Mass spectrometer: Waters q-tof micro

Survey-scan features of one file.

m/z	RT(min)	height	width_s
667.524	5.42	1.6e3	2
802.566	5.42	4.2e3	2
888.648	5.42	3.1e3	3
814.549	5.42	1.7e3	2
806.604	5.43	3.8e3	2
870.636	5.43	2.5e3	2
765.523	5.43	1.6e3	1
776.553	5.43	8.2e3	2
891.681	5.43	1.8e3	3
797.597	5.43	1.1e4	2
786.639	5.43	1.1e4	3
766.576	5.43	4.2e3	2
662.574	5.43	3.1e3	3
838.687	5.43	1.9e3	3
805.633	5.43	1.4e3	2
804.637	5.44	6.1e3	4
792.543	5.44	3.4e3	3
800.604	5.44	2.5e3	2
613.554	5.44	2.5e3	3
833.645	5.44	1.9e3	2
765.622	5.44	1.5e3	4
764.521	5.44	4.3e3	7
851.669	5.44	2.7e3	3
514.328	5.44	2.2e3	2
627.533	5.44	1.7e3	3
614.558	5.44	1.6e3	3
807.593	5.44	1.4e3	2
837.683	5.44	4.1e3	4
631.567	5.44	4.1e3	4
613.563	5.44	2.4e3	2
364.260	5.44	1.8e3	3
827.642	5.44	1.7e3	1
758.509	5.45	6.5e3	4
787.635	5.45	4.8e3	2
782.585	5.45	2.0e3	2
84.960	5.45	1.6e3	2
739.528	5.46	1.9e3	3
720.987	5.46	6.5e3	2
84.968	5.46	2.2e3	2
84.982	5.46	2.0e3	2
90.193	5.47	2.1e3	3
84.985	5.47	1.5e3	1
95.273	5.47	1.5e3	3
90.020	5.47	1.6e3	1
90.221	5.47	1.5e3	1
760.579	5.47	3.0e3	2
90.157	5.47	2.2e3	2
752.536	5.47	1.8e3	3
89.977	5.47	1.4e3	2
90.184	5.48	2.8e3	2
765.544	5.48	2.1e3	2
90.214	5.48	1.8e3	2
95.498	5.48	1.6e3	2
95.517	5.48	1.5e3	1
548.505	5.49	1.1e4	2
716.559	5.49	6.8e3	5
765.529	5.49	2.5e3	4
531.477	5.49	2.2e3	2
760.605	5.49	8.5e3	3
784.521	5.49	4.9e3	3
808.653	5.49	3.5e3	2
830.642	5.49	2.1e3	2
771.561	5.49	1.8e3	2
419.352	5.50	1.1e4	2
869.676	5.50	1.8e3	5
779.614	5.50	1.8e3	1
838.577	5.50	1.5e3	2
805.596	5.50	1.0e4	2
756.636	5.50	3.6e3	1
783.621	5.50	3.3e3	1
718.555	5.50	1.6e3	2
838.682	5.50	1.5e3	1
850.663	5.50	7.4e3	2
791.562	5.50	5.1e3	11
810.600	5.50	4.0e3	2
734.557	5.50	1.6e3	1
791.644	5.50	1.5e3	3
778.619	5.51	6.1e3	6
760.629	5.51	3.7e3	2
806.603	5.51	7.9e3	3
809.652	5.51	5.2e3	3
686.572	5.51	4.0e3	2
836.603	5.51	3.7e3	1
757.618	5.51	2.3e3	2
765.521	5.51	2.0e3	1
738.623	5.51	2.0e3	2
707.504	5.51	1.8e3	2
838.697	5.51	1.4e3	5
794.571	5.52	6.6e3	3
691.525	5.52	2.6e3	2
889.652	5.52	1.5e3	2
663.454	5.52	8.2e3	20
820.612	5.52	6.9e3	3
846.634	5.52	4.5e3	4
789.677	5.52	3.2e3	2
734.600	5.52	1.6e3	1
808.629	5.52	4.1e3	2
387.290	5.52	2.5e3	2
836.547	5.52	2.2e3	3
823.639	5.53	1.0e4	2
844.616	5.53	3.5e3	3
797.582	5.53	1.9e3	3
744.567	5.53	1.7e3	3
810.598	5.54	8.6e3	4
688.586	5.54	3.7e3	3
709.525	5.54	2.2e3	2
392.292	5.54	2.1e3	2
389.306	5.54	1.8e3	3
551.878	5.54	1.5e3	8
824.546	5.54	1.4e3	2
835.667	5.54	6.1e3	7
667.528	5.54	3.9e3	3
818.560	5.54	3.2e3	2
778.587	5.54	3.2e3	2
683.503	5.54	2.8e3	5
693.539	5.54	2.3e3	2
718.574	5.54	2.3e3	4
842.581	5.54	1.6e3	7
640.586	5.54	1.5e3	2
512.313	5.54	1.5e3	3
831.689	5.55	8.3e3	2
662.573	5.55	6.2e3	3
566.570	5.55	3.5e3	2
786.596	5.55	3.4e3	3
639.569	5.55	2.4e3	3
833.700	5.55	1.7e3	2
918.700	5.55	1.5e3	2
837.625	5.55	6.2e3	3
888.643	5.55	5.6e3	4
806.608	5.55	5.4e3	3
812.549	5.55	2.1e3	3
274.093	5.55	1.8e3	3
825.620	5.56	9.4e3	1
815.627	5.56	2.5e3	2
816.568	5.56	1.5e3	5
851.644	5.56	8.0e3	2
565.568	5.56	7.4e3	2
878.604	5.56	5.3e3	3
795.604	5.56	5.3e3	3
814.551	5.56	1.6e3	2
877.682	5.56	1.6e3	1
898.695	5.56	1.5e3	2
770.589	5.57	4.0e3	2
626.590	5.57	1.4e3	3
892.680	5.57	1.0e4	9
769.571	5.57	5.4e3	3
794.562	5.57	5.3e3	1
709.517	5.57	2.6e3	4
841.574	5.57	1.8e3	2
313.274	5.57	1.6e3	5
839.605	5.57	1.5e3	2
784.563	5.57	3.8e3	1
814.567	5.57	3.3e3	1
930.623	5.57	2.9e3	3
631.566	5.57	2.1e3	3
892.598	5.57	2.1e3	6
568.568	5.58	1.2e4	2
794.595	5.58	1.1e4	3
808.597	5.58	1.5e3	4
666.582	5.58	1.5e3	3
916.682	5.58	1.1e4	3
854.665	5.58	7.6e3	6
866.590	5.58	2.5e3	3
938.662	5.58	2.2e3	2
785.588	5.58	2.0e3	2
808.616	5.58	1.7e3	2
915.659	5.58	1.5e3	2
814.577	5.58	3.9e3	3
876.670	5.58	3.0e3	1
779.628	5.58	1.8e3	2
768.586	5.59	1.1e4	2
590.550	5.59	5.7e3	2
708.511	5.59	3.1e3	4
860.677	5.59	1.6e3	3
847.671	5.59	2.5e3	2
721.498	5.59	1.8e3	4
855.699	5.59	1.7e3	1
777.550	5.59	1.5e3	2
799.599	5.59	5.7e3	5
872.650	5.59	4.6e3	3
942.694	5.59	2.6e3	2
758.222	5.59	2.2e3	2
816.588	5.59	2.0e3	2
722.520	5.59	1.5e3	2
795.627	5.60	4.7e3	2
848.651	5.60	2.7e3	4
735.573	5.60	2.5e3	7
841.590	5.60	2.3e3	2
759.227	5.60	1.8e3	2
811.648	5.60	1.7e3	2
736.564	5.60	1.4e3	2
814.618	5.61	2.7e3	1
914.657	5.61	2.5e3	5
805.620	5.61	2.3e3	3
794.575	5.61	2.1e3	2
833.687	5.61	1.5e3	2
777.645	5.61	1.1e4	4
813.595	5.61	6.5e3	3
794.610	5.61	2.8e3	2
890.673	5.61	1.9e3	1
873.676	5.61	1.7e3	2
815.592	5.61	1.7e3	1
846.636	5.61	9.8e3	3
747.575	5.61	7.0e3	2
864.609	5.61	5.8e3	5
768.546	5.61	1.9e3	3
862.618	5.62	3.7e3	2
667.503	5.62	1.7e3	2
804.587	5.62	3.8e3	3
667.514	5.62	2.2e3	3
651.539	5.62	2.2e3	3
808.623	5.62	1.8e3	2
630.556	5.62	1.7e3	2
837.658	5.62	1.6e3	1
891.668	5.62	1.5e3	2
628.374	5.62	4.5e3	2
806.673	5.63	4.1e3	4
806.601	5.63	4.9e3	1
890.662	5.63	2.8e3	2
837.632	5.63	1.7e3	1
805.582	5.63	1.6e3	3
748.874	5.63	1.5e3	2
184.074	5.64	4.2e3	3
789.581	5.64	1.9e3	2
748.897	5.64	3.3e3	2
795.638	5.64	2.7e3	3
836.626	5.64	1.9e3	2
1145.416	5.64	1.9e3	1
906.577	5.64	1.7e3	2
855.580	5.64	1.6e3	3
806.685	5.64	2.8e3	2
836.610	5.64	2.1e3	3
778.653	5.64	2.0e3	2
816.626	5.64	1.4e3	2
784.596	5.65	2.3e3	1
865.611	5.65	3.2e3	6
867.665	5.66	5.0e3	5
747.587	5.66	4.4e3	2
862.637	5.66	1.9e3	1
813.600	5.66	6.2e3	3
814.619	5.66	3.2e3	3
603.534	5.66	1.7e3	3
809.609	5.66	1.6e3	3
919.705	5.66	1.5e3	4
880.679	5.66	2.1e3	4
788.673	5.66	1.6e3	4
828.584	5.67	1.9e3	2
778.643	5.67	1.9e3	1
746.599	5.67	9.0e3	2
603.543	5.67	1.9e3	1
788.608	5.68	6.6e3	3
688.589	5.68	4.1e3	2
802.567	5.68	3.7e3	3
810.601	5.68	2.5e3	5
864.641	5.68	1.8e3	3
721.577	5.68	1.5e3	2
802.578	5.68	7.1e3	2
709.519	5.68	5.6e3	3
693.542	5.68	5.1e3	3
846.622	5.68	2.3e3	2
834.627	5.68	1.9e3	1
842.572	5.69	2.7e3	4
819.657	5.69	2.0e3	3
589.552	5.69	1.9e3	2
868.661	5.69	1.5e3	3
768.589	5.69	9.5e3	3
828.685	5.69	7.8e3	3
823.640	5.69	6.0e3	5
666.632	5.69	2.9e3	2
690.602	5.69	2.8e3	2
657.581	5.69	2.7e3	3
778.653	5.69	1.8e3	3
830.687	5.69	1.6e3	1
833.659	5.69	1.5e3	3
850.671	5.69	1.0e4	3
820.586	5.69	1.0e4	3
874.633	5.69	4.9e3	3
838.608	5.69	4.7e3	3
341.304	5.69	3.9e3	5
783.586	5.69	3.7e3	3
848.657	5.69	3.7e3	3
841.659	5.69	2.6e3	3
836.547	5.69	2.0e3	3
794.599	5.69	1.8e3	2
784.576	5.69	1.4e3	2
848.646	5.70	3.5e3	4
735.562	5.70	2.6e3	2
646.542	5.70	1.9e3	2
752.558	5.71	9.1e3	4
734.572	5.71	7.1e3	4
733.581	5.71	1.8e3	2
645.538	5.72	4.0e3	5
726.542	5.72	4.4e3	3
721.510	5.72	2.6e3	6
840.571	5.72	1.6e3	2
708.511	5.72	3.3e3	7
812.622	5.72	2.6e3	3
392.293	5.72	2.4e3	3
605.548	5.73	1.7e3	3
640.586	5.73	8.4e3	4
944.715	5.73	2.1e3	4
825.656	5.73	4.3e3	2
746.580	5.73	3.5e3	2
551.506	5.74	1.2e4	2
607.471	5.74	1.1e4	2
603.536	5.74	7.7e3	5
149.024	5.74	3.8e3	17
915.664	5.74	2.3e3	3
849.644	5.74	2.3e3	1
1160.002	5.74	2.1e3	2
918.696	5.74	1.0e4	4
586.541	5.74	8.7e3	2
595.531	5.74	6.7e3	4
919.694	5.74	6.0e3	3
1186.022	5.74	5.6e3	3
796.611	5.74	2.5e3	1
850.634	5.75	3.7e3	1
621.546	5.75	3.5e3	4
666.608	5.75	2.8e3	2
944.705	5.75	2.3e3	2
569.515	5.75	1.8e3	3
824.654	5.75	7.2e3	3
914.662	5.75	4.6e3	3
788.637	5.75	3.8e3	1
604.539	5.75	3.4e3	5
853.690	5.75	2.4e3	2
666.594	5.75	2.2e3	2
770.623	5.75	2.2e3	2
940.679	5.75	1.7e3	4
758.594	5.75	4.0e3	3
808.611	5.75	2.5e3	3
974.751	5.75	2.2e3	2
808.624	5.76	1.8e3	2
799.667	5.76	5.7e3	3
874.701	5.76	5.2e3	2
656.597	5.76	3.2e3	1
784.607	5.76	2.3e3	5
972.738	5.76	8.0e3	2
634.615	5.76	3.0e3	2
994.703	5.76	2.6e3	2
788.601	5.76	2.5e3	2
746.567	5.76	1.8e3	3
854.608	5.77	1.2e4	2
848.650	5.77	8.1e3	2
788.647	5.77	6.2e3	2
932.635	5.77	3.2e3	2
787.609	5.77	3.2e3	2
900.713	5.77	2.3e3	2
812.650	5.77	1.6e3	1
906.622	5.77	8.3e3	2
824.642	5.77	7.3e3	2
880.621	5.77	5.9e3	2
994.720	5.77	3.4e3	3
778.570	5.77	2.4e3	9
787.673	5.77	4.0e3	2
754.570	5.77	3.1e3	3
720.559	5.77	2.7e3	4
866.661	5.78	8.8e3	3
762.638	5.78	7.8e3	3
856.620	5.78	2.6e3	2
794.615	5.78	1.5e3	3
812.546	5.78	1.5e3	4
850.665	5.78	6.4e3	4
706.577	5.79	1.2e4	3
867.669	5.79	4.0e3	3
853.651	5.80	6.1e3	3
728.551	5.80	1.7e3	3
665.595	5.80	1.4e3	6
426.319	5.80	3.8e3	3
791.558	5.80	2.4e3	10
840.578	5.80	1.9e3	4
897.650	5.80	1.6e3	2
972.647	5.80	1.5e3	4
814.145	5.80	1.1e4	2
184.074	5.80	1.1e4	3
833.165	5.80	1.8e3	2
814.534	5.80	1.8e3	2
832.651	5.81	2.3e3	1
893.677	5.81	2.2e3	1
754.577	5.81	1.8e3	2
814.370	5.81	1.5e3	1
946.720	5.81	2.9e3	3
855.633	5.81	2.1e3	2
897.638	5.81	1.8e3	2
871.727	5.81	2.5e3	3
971.643	5.81	2.4e3	4
904.661	5.82	8.1e3	4
828.586	5.82	3.1e3	4
808.625	5.82	2.6e3	3
919.625	5.82	1.6e3	3
628.550	5.82	1.9e3	3
341.305	5.82	1.7e3	3
828.593	5.82	4.2e3	3
824.627	5.82	3.6e3	2
786.613	5.82	3.2e3	3
800.658	5.82	3.1e3	2
905.648	5.82	2.2e3	1
919.635	5.82	1.7e3	2
698.258	5.83	8.9e3	2
854.598	5.83	3.2e3	2
